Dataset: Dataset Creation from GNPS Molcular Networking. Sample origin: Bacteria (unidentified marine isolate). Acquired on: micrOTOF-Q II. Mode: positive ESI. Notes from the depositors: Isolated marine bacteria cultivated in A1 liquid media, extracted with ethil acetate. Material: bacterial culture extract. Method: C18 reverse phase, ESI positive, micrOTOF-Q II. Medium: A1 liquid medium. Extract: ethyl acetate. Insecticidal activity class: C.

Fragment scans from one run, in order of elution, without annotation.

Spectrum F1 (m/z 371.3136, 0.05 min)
mass/charge = 129.049,111.038,95.094,369.101,297.056,179.979,105.062,273.888,302.936,307.037,306.872,101.998,304.846,289.020,353.256,326.359,346.904
Relative intensity = 100,72,40,40,39,38,35,33,31,31,23,20,20,19,19,15,7

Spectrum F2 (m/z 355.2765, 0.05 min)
mass/charge = 355.279,126.001,306.072,337.237,285.062,314.723,338.950,315.138,340.286,314.064
Relative intensity = 100,9,7,7,7,5,4,3,3,2

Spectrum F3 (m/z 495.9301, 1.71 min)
mass/charge = 378.935,490.917,472.915,454.936,360.914,136.926,320.937,461.938,493.973,153.041,393.969,354.833,413.844,301.911,420.879,474.897,276.907,367.888
Relative intensity = 100,86,74,57,54,52,52,46,44,43,41,39,39,38,36,35,34,34

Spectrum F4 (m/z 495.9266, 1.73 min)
mass/charge = 472.917,378.920,424.987,336.985,360.974,225.235,396.909,380.909,342.965,286.105,473.279,136.969,261.307,404.935,461.987,163.079,334.149,448.941
Relative intensity = 100,73,45,40,38,38,37,36,35,35,33,31,31,31,30,29,29,29

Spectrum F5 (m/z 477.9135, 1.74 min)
mass/charge = 378.924,430.929,136.914,404.919,324.889,472.920,362.930,359.953,342.899,396.942,454.968,380.917,459.238,475.151,367.971,374.926,412.944,274.086
Relative intensity = 100,52,47,39,38,32,31,30,29,26,22,22,21,21,21,21,20,19

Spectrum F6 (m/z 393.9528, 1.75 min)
mass/charge = 292.922,388.934,256.904,274.909,377.323,331.100,364.923,118.007,172.972,341.259,369.194,299.956,370.939,314.855,372.910,387.161,328.878,110.975
Relative intensity = 100,69,60,56,44,37,36,36,36,33,29,29,29,28,28,28,26,25

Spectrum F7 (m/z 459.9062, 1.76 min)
mass/charge = 430.886,383.924,370.932,376.844,336.895,338.905,435.884,377.847,302.020,378.854,334.897,320.944,282.895,438.914,380.925,437.990,262.152,421.864
Relative intensity = 100,45,37,36,35,33,33,31,30,29,28,26,25,25,25,25,24,24

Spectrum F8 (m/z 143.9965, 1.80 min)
mass/charge = 113.034,115.867,104.945
Relative intensity = 100,32,8

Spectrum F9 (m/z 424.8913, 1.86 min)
mass/charge = 365.182,288.915,320.033,297.237,354.747,290.963,397.174,325.039,334.189,317.020,423.350,336.058,407.436,345.025
Relative intensity = 100,81,34,28,27,25,21,17,14,13,8,7,5,4

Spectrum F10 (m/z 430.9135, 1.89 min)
mass/charge = 429.318,294.980,297.180,324.114,158.975,314.120,391.301,395.088,95.036,257.107,311.089,424.032,241.131,365.124,428.976
Relative intensity = 100,24,21,18,17,14,14,13,10,10,10,9,8,5,2

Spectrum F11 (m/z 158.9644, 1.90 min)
mass/charge = 96.055,107.173,130.070
Relative intensity = 100,95,92

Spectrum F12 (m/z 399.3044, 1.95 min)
mass/charge = 399.308,98.098,266.083,298.260,286.783,321.292,316.795,396.853,255.884,111.083,261.982,285.258
Relative intensity = 100,7,7,5,5,3,3,3,2,2,2,1

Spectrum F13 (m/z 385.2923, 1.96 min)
mass/charge = 385.288,277.024,141.089,383.360,310.966,326.153,326.070,360.053,383.105,322.077,266.080,128.027,327.350,328.060,298.318
Relative intensity = 100,32,30,26,26,23,22,22,19,15,13,10,7,6,3

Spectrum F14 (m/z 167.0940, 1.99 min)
mass/charge = 94.059,110.076,139.091,97.062,124.076,108.079,119.077,118.081,148.070,107.059,123.084,106.047,122.077,165.096,81.038,92.050,120.053,108.885
Relative intensity = 100,62,60,40,36,35,35,33,33,31,31,30,28,27,25,17,13,6

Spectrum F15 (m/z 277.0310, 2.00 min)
mass/charge = 120.059,107.066,111.062,140.099,123.992,260.113,246.134,108.051,102.088,110.057,258.078,123.063,103.054,275.073,153.086,102.942,264.996,263.283
Relative intensity = 100,94,94,94,90,90,84,80,78,75,75,69,65,59,57,47,45,31

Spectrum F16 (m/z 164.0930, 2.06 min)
mass/charge = 121.053,120.043,122.059,146.072,123.060,105.043,104.059,145.076,118.047,108.056,106.055,107.044,110.064,94.059,96.049,147.088,124.048,83.041
Relative intensity = 100,79,53,53,50,39,35,33,32,31,30,28,27,26,25,25,24,22

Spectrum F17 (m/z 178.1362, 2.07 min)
mass/charge = 178.133,108.077,121.079,107.068,109.079,93.052,135.090,106.060,132.065,97.071,133.071,92.047,119.066,94.059,104.047,120.070,95.056,111.089
Relative intensity = 100,60,33,25,25,20,20,18,16,16,15,14,13,13,12,11,10,10

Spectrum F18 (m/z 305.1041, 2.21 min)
mass/charge = 305.104,277.106,303.142,122.070,123.084,272.096,110.042,111.028,98.071,287.148,113.034,139.099,143.060,147.098,105.028,112.119,97.032,137.065
Relative intensity = 100,30,18,15,11,10,9,9,7,7,7,6,6,6,6,6,6,6

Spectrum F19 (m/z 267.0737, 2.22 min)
mass/charge = 136.060,122.067,107.058,97.025,119.037,110.079,265.108,95.063,121.070,92.022,143.060,237.058,264.149,94.025,117.053,251.079,91.053,123.074
Relative intensity = 100,16,12,10,10,8,8,8,8,7,7,7,7,6,5,5,5,5

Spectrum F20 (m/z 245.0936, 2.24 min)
mass/charge = 125.071,181.098,102.089,126.073,110.053,128.048,105.064,182.103,96.078,92.044,97.046,127.078,116.962,106.035,112.056,162.070,136.070,180.989
Relative intensity = 100,36,14,14,8,8,6,6,6,5,5,4,4,4,4,4,3,3

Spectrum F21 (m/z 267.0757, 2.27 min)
mass/charge = 136.061,119.037,110.040,97.952,106.039,133.051,96.068,109.056,115.044,114.046,121.061,220.979,152.951,264.090,135.072,128.039,137.034,265.115
Relative intensity = 100,40,27,17,17,17,17,16,15,15,14,14,13,13,13,12,12,10

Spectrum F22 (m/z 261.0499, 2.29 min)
mass/charge = 261.050,111.015,110.032,91.048,97.029,108.067,120.076,130.066,94.042,96.031,109.017,117.046,245.107,112.963,116.964,127.044,111.845,167.035
Relative intensity = 100,33,24,23,21,21,17,16,15,13,13,13,13,12,12,12,8,8

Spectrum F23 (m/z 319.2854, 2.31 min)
mass/charge = 110.055,317.152,164.115,303.035,113.098,258.080,97.027,108.066,279.921,309.049,150.069,261.052,272.022,315.232,111.083,296.958,137.042,117.085
Relative intensity = 100,81,43,43,43,42,41,37,37,31,30,30,28,28,26,26,24,23

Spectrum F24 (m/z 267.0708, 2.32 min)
mass/charge = 136.059,119.032,115.042,137.043,98.056,156.090,108.076,265.095,94.041,109.052,132.966,97.988
Relative intensity = 100,68,55,29,27,23,23,23,19,15,15,8

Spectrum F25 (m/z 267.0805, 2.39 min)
mass/charge = 136.060,137.042,133.098,154.046,110.034,119.025,110.986,96.011,150.077,63.950,150.198
Relative intensity = 100,80,55,53,47,45,44,41,25,15,8

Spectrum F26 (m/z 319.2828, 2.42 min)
mass/charge = 95.948,259.105,119.071,137.046,107.049,278.940,136.067,128.894
Relative intensity = 100,98,81,73,71,58,52,17

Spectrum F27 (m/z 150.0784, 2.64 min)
mass/charge = 108.043,150.079,94.037,123.064,109.049,96.051,106.037,107.041,95.041,121.045,119.031,133.057,97.056,122.051,135.052,123.001,103.046,148.070
Relative intensity = 100,67,47,46,29,26,15,14,12,10,6,6,6,5,5,5,4,3

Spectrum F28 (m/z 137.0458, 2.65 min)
mass/charge = 97.038,110.024,120.047,93.052,118.865,61.020
Relative intensity = 100,38,29,27,25,24

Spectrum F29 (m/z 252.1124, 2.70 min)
mass/charge = 136.060,119.035,137.056,117.054,109.052,94.041,120.030,110.067,99.039,138.073,139.071,118.051,121.070,96.037,95.034,127.062,103.052,107.055
Relative intensity = 100,72,15,11,6,5,5,3,2,2,2,2,2,2,1,1,1,1

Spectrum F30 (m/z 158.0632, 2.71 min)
mass/charge = 130.064,100.019,98.098,96.077,115.092,103.036,129.090,123.010,133.033
Relative intensity = 100,53,30,24,24,22,16,12,7

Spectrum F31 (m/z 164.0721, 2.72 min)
mass/charge = 105.071,106.061,123.060,121.059,146.079,94.058,131.008,89.036,119.037,91.027,104.047,130.074,162.083,133.072,132.059,102.050,118.033,103.059
Relative intensity = 100,41,40,37,29,26,25,24,21,20,20,20,19,19,18,17,17,17

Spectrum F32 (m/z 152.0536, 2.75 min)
mass/charge = 94.045,110.037,95.021,93.052,123.065,109.048,136.089,121.048,124.069,108.059,91.048,96.039,96.127,137.863,66.907,136.928
Relative intensity = 100,58,54,49,45,42,42,33,30,25,21,20,15,13,12,4

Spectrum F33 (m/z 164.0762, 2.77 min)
mass/charge = 105.071,135.055,117.058,118.039,121.045,122.058,120.048,91.048,104.032,146.102,109.070,86.056,106.068,93.047,95.056,162.079,145.077,107.056
Relative intensity = 100,47,42,39,30,28,27,25,25,25,24,23,23,22,21,21,20,18

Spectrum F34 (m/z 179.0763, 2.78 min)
mass/charge = 108.079,107.056,110.039,109.067,122.066,95.041,152.012,160.083,102.068,112.083,105.040,119.031,111.070,91.051,136.055,104.049,129.039,117.052
Relative intensity = 100,62,56,53,52,49,48,48,47,47,46,42,41,40,40,39,38,37

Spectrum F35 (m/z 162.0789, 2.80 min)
mass/charge = 105.062,108.057,106.063,162.077,136.056,115.097,94.033,103.041,104.078,121.053,115.040,102.046,122.051,93.041,146.066,95.039,101.062,121.001
Relative intensity = 100,57,41,38,33,28,25,24,23,22,22,19,19,19,18,16,16,7

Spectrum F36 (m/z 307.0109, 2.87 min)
mass/charge = 282.010,109.076,290.078,287.168,120.056,150.074,97.992,121.046,272.161,284.036,138.971,136.102,270.089,259.120,126.043,138.077,155.077,95.046
Relative intensity = 100,82,64,63,56,56,55,54,54,51,50,49,49,47,45,44,44,38

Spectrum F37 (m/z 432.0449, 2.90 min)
mass/charge = 307.009,348.043,308.009,305.018,324.013,125.074,309.015,281.997,346.043,323.081,266.114,289.005,136.058,288.135,332.108,264.004,135.070,134.070
Relative intensity = 100,17,17,8,5,4,4,4,3,3,3,3,2,2,2,2,2,2

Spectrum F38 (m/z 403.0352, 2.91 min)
mass/charge = 307.014,110.029,127.048,125.063,109.038,348.041,313.077,277.001,135.028,283.983,305.014,275.046,319.126,330.022,107.065,271.997,300.166,101.955
Relative intensity = 100,57,37,24,24,23,22,19,19,18,16,13,13,13,13,13,13,12

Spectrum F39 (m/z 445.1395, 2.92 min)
mass/charge = 96.041,163.043,97.027,114.063,125.073,110.064,145.038,309.051,117.035,103.015,111.077,365.964,306.998,318.044,429.160,427.934,428.035,291.968
Relative intensity = 100,47,38,30,22,18,18,18,16,15,15,14,14,14,13,13,12,12

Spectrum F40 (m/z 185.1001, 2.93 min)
mass/charge = 111.051,122.078,109.068,127.044,135.084,108.057,113.111,94.058,112.057,114.059,97.981,115.056,139.090,97.048,98.051,125.090
Relative intensity = 100,73,54,48,44,40,40,37,36,36,33,32,30,29,26,18

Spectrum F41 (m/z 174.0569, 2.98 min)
mass/charge = 102.042,103.050,129.055,174.053,128.062,131.065,104.057,130.057,117.062,119.059,88.077,146.053,116.075,101.026,149.086,155.033,89.036,98.048
Relative intensity = 100,89,30,26,16,16,12,11,10,8,7,7,7,6,6,5,5,5

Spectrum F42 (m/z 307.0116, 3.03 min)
mass/charge = 307.013,97.026,98.057,108.037,164.085,289.209,289.107,274.957,115.049,133.048,149.065,94.036,282.016,113.046,176.108,272.143,147.081,290.019
Relative intensity = 100,30,17,14,14,14,13,12,12,11,11,10,10,10,9,9,9,9

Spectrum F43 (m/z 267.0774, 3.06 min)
mass/charge = 122.086,150.078,136.071,110.042,149.058,137.097,263.016,160.085,114.954,109.078,124.050,107.037,109.975,139.106,264.944
Relative intensity = 100,97,84,82,82,79,79,72,61,60,56,51,32,30,19

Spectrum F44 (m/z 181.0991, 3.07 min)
mass/charge = 110.031,101.001,134.073,111.055,123.054,97.958,105.037,140.037,93.040,119.061,94.055,110.972,100.067
Relative intensity = 100,37,37,33,33,27,27,26,22,18,16,10,5

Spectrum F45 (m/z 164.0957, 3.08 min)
mass/charge = 121.049,164.092,120.043,94.036,108.043,122.054,93.027,123.063,119.033,107.035,96.052,95.053,149.072,148.055,109.051,92.019,106.040,105.045
Relative intensity = 100,87,73,39,36,32,30,22,21,18,9,8,7,6,5,4,3,3

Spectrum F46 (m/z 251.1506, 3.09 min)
mass/charge = 110.068,127.047,93.041,109.043,251.150,111.070,94.050,95.053,108.049,138.061,164.081,119.050,124.057,116.057,234.127,107.053,100.072,128.052
Relative intensity = 100,84,17,16,13,9,7,5,5,4,3,3,3,3,3,2,2,2

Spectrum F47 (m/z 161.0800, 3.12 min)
mass/charge = 115.053,130.061,103.057,117.054,102.044,132.082,120.043,94.037,161.079,116.053,121.052,142.055,123.065,93.039,149.071,89.032,131.070,91.055
Relative intensity = 100,53,43,33,30,28,27,17,15,14,14,14,13,13,12,12,10,9

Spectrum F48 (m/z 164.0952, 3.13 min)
mass/charge = 121.050,164.097,120.040,108.046,94.038,119.034,123.061,122.056,93.030,107.041,95.051,149.070,96.050,105.061,162.076,106.032,152.034,109.038
Relative intensity = 100,89,63,34,28,27,26,23,18,16,10,8,8,8,6,6,5,5

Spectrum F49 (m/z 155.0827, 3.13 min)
mass/charge = 115.094,155.081,127.092,98.060,109.073,100.086,110.052,95.069,94.045,128.080,97.075,122.077,99.079
Relative intensity = 100,98,76,75,50,47,44,41,39,32,31,27,19

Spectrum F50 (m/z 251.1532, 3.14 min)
mass/charge = 110.070,93.042,127.052,95.055,111.074,107.057,109.042,94.044,134.062,121.061,178.143,113.025,120.056,138.063,108.044,117.028,164.086,96.068
Relative intensity = 100,20,9,8,8,4,4,4,3,3,2,2,2,2,2,2,2,1

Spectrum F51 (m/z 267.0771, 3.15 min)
mass/charge = 108.041,265.094,94.054,137.047,122.064,120.035,102.956,125.086,97.033,98.057,103.054,101.004,230.086,150.072,130.062,265.260,249.133,119.033
Relative intensity = 100,89,67,60,56,51,50,49,48,46,43,41,41,39,30,26,24,23

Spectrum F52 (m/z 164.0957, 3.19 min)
mass/charge = 121.049,120.044,94.036,119.033,122.053,108.047,123.063,93.027,149.068,107.032,96.055,105.061,95.049,110.065,109.023,92.021,162.086,147.062
Relative intensity = 100,81,48,41,38,29,26,23,17,16,12,10,9,8,7,5,5,5

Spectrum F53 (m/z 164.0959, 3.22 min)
mass/charge = 164.094,121.048,120.042,94.035,108.044,122.054,119.035,123.065,107.038,149.067,93.028,105.063,162.074,96.054,95.049,152.032,109.034,148.061
Relative intensity = 100,98,62,30,29,27,23,23,13,12,11,10,9,7,7,6,6,5

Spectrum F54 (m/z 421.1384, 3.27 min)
mass/charge = 287.042,305.054,328.065,125.066,108.050,276.145,421.137,375.128,288.061,306.062,406.106,264.070,236.877,244.020,127.033,307.081,339.155,96.045
Relative intensity = 100,65,61,24,21,19,18,16,14,14,13,13,12,12,12,12,12,12

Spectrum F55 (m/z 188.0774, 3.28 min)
mass/charge = 113.029,112.024,126.036,92.048,99.046,129.060,114.037,107.048,109.058,188.080,128.028,170.072,127.039,87.998,112.143,104.040,115.058,112.840
Relative intensity = 100,33,11,7,7,7,7,7,7,7,6,6,5,5,4,4,3,2

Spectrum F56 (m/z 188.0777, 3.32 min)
mass/charge = 112.021,113.029,114.031,126.036,99.014,115.030,98.001,118.042,105.047,143.031,130.086,142.032,122.065,132.051,136.056,107.997,99.087,100.020
Relative intensity = 100,70,22,14,8,8,4,3,3,3,3,3,3,2,2,2,2,2

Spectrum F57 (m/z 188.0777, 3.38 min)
mass/charge = 113.027,112.021,114.029,126.036,188.079,115.051,97.007,94.990,127.035,97.998,95.058,144.107,111.025,116.024,102.036,116.110,100.020,103.051
Relative intensity = 100,100,17,16,6,6,4,4,4,3,3,3,3,3,2,2,2,2

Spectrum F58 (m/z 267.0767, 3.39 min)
mass/charge = 112.053,121.041,265.107,122.051,115.057,138.073,110.055,111.012,155.102,96.050,148.093,108.908,150.070,119.866
Relative intensity = 100,100,100,87,80,80,76,76,74,70,70,65,43,17

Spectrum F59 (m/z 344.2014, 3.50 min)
mass/charge = 100.109,317.015,125.064,326.217,313.337,285.103,144.049,126.059,100.044,284.123,326.109,342.156,303.019,324.139,101.000,291.074,160.034,245.087
Relative intensity = 100,12,9,6,5,5,5,5,5,4,4,4,4,4,4,4,4,4

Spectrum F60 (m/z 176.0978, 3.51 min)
mass/charge = 93.054,134.074,159.096,92.033,104.051,89.051,117.050,104.970,116.066,91.057,101.018,130.061,94.070,103.047,122.074,119.057,98.064,118.046
Relative intensity = 100,63,44,39,32,30,29,26,26,26,24,23,22,20,18,18,17,17

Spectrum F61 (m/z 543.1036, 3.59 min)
mass/charge = 543.100,300.141,301.122,253.024,298.137,317.033,297.112,299.115,267.087,333.067,279.999,302.101,479.092,312.065,99.040,303.133,524.625,318.003
Relative intensity = 100,66,56,48,45,43,40,35,27,25,24,24,23,20,17,17,17,16

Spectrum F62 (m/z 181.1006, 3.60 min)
mass/charge = 125.070,109.080,124.068,95.049,131.057,119.059,96.968,91.050,166.096,99.049,108.061,97.961,120.051,121.060,123.086,138.129,98.050,103.091
Relative intensity = 100,47,36,35,34,32,29,28,28,27,27,25,25,25,25,25,24,24

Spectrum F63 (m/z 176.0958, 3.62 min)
mass/charge = 104.043,134.078,117.057,91.030,116.062,98.054,105.064,103.051,130.062,118.060,105.009,174.061,121.073,159.092,99.049,92.055,128.024,129.034
Relative intensity = 100,75,47,47,42,40,40,32,31,29,21,21,18,17,17,15,15,15

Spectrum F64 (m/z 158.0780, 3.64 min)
mass/charge = 130.067,103.051,115.059,132.070,109.079,131.064,117.056,114.963,140.047,111.013,98.063,97.072,114.898,88.937
Relative intensity = 100,81,72,35,28,27,22,19,19,18,17,14,13,4

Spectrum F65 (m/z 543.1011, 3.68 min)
mass/charge = 543.104,317.022,479.104,297.135,296.133,298.117,299.016,301.131,300.129,541.106,319.011,318.023,340.057,341.033,316.018,278.092,260.098,302.116
Relative intensity = 100,33,15,15,15,13,13,13,10,9,8,8,8,8,7,7,6,6

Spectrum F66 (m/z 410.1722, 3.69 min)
mass/charge = 125.068,120.085,181.098,347.134,164.094,267.077,154.104,182.094,216.096,137.995,103.046,166.085,124.073,390.166,165.091,98.055,408.118,311.193
Relative intensity = 100,49,32,18,17,16,11,11,10,10,9,9,9,9,9,8,8,8

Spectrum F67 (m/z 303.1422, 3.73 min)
mass/charge = 303.143,122.074,123.084,96.092,130.063,101.014,124.094,162.052,301.131,108.106,115.071,132.100,254.118,143.071,102.087,114.094,270.095,144.057
Relative intensity = 100,16,13,11,10,10,10,9,9,9,8,8,8,7,7,7,7,6

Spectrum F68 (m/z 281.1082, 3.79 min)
mass/charge = 97.069,137.096,123.076,96.042,138.094,94.056,139.071,95.069,107.013,124.079,106.055,140.076,98.046,101.051,171.087,113.027,134.097,160.076
Relative intensity = 100,57,51,41,39,38,38,35,22,21,19,19,18,17,17,17,15,15

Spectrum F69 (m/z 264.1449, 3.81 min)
mass/charge = 264.146,124.073,107.052,122.068,121.049,120.039,164.094,108.065,96.049,117.049,123.059,125.036,141.065,92.865,105.034,149.996,184.080,136.057
Relative intensity = 100,67,39,30,26,19,18,12,11,10,10,10,10,8,8,8,8,8

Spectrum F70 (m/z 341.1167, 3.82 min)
mass/charge = 110.072,312.140,97.022,127.044,114.032,107.061,310.121,339.175,276.193,323.108,103.052,122.089,118.069,258.091,113.115,133.047,325.110,322.130
Relative intensity = 100,76,72,68,66,65,65,65,61,61,58,58,53,49,47,45,43,42

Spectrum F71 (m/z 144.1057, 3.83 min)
mass/charge = 113.025,112.018,113.299,112.173,84.980,57.726,111.455,69.314
Relative intensity = 100,29,25,15,10,6,5,4

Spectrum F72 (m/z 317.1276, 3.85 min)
mass/charge = 130.062,158.052,121.078,176.075,104.020,223.786,120.042,97.018,106.978,118.071,275.110,255.034,255.143,132.044,145.074,299.155,297.056,301.166
Relative intensity = 100,32,22,21,21,20,19,19,19,19,18,17,17,17,17,16,15,15

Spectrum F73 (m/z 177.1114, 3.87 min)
mass/charge = 93.052,121.071,103.057,108.056,134.056,94.068,130.064,129.058,158.076,100.070,104.030,91.022,122.084,92.043,107.086,160.075,175.119,159.079
Relative intensity = 100,83,67,61,51,50,47,44,43,42,42,41,39,32,30,28,26,25

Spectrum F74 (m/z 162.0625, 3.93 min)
mass/charge = 120.059,105.065,104.045,129.045,94.032,117.062,128.068,108.063,113.001,122.046,133.083
Relative intensity = 100,88,62,44,41,29,29,28,22,13,13
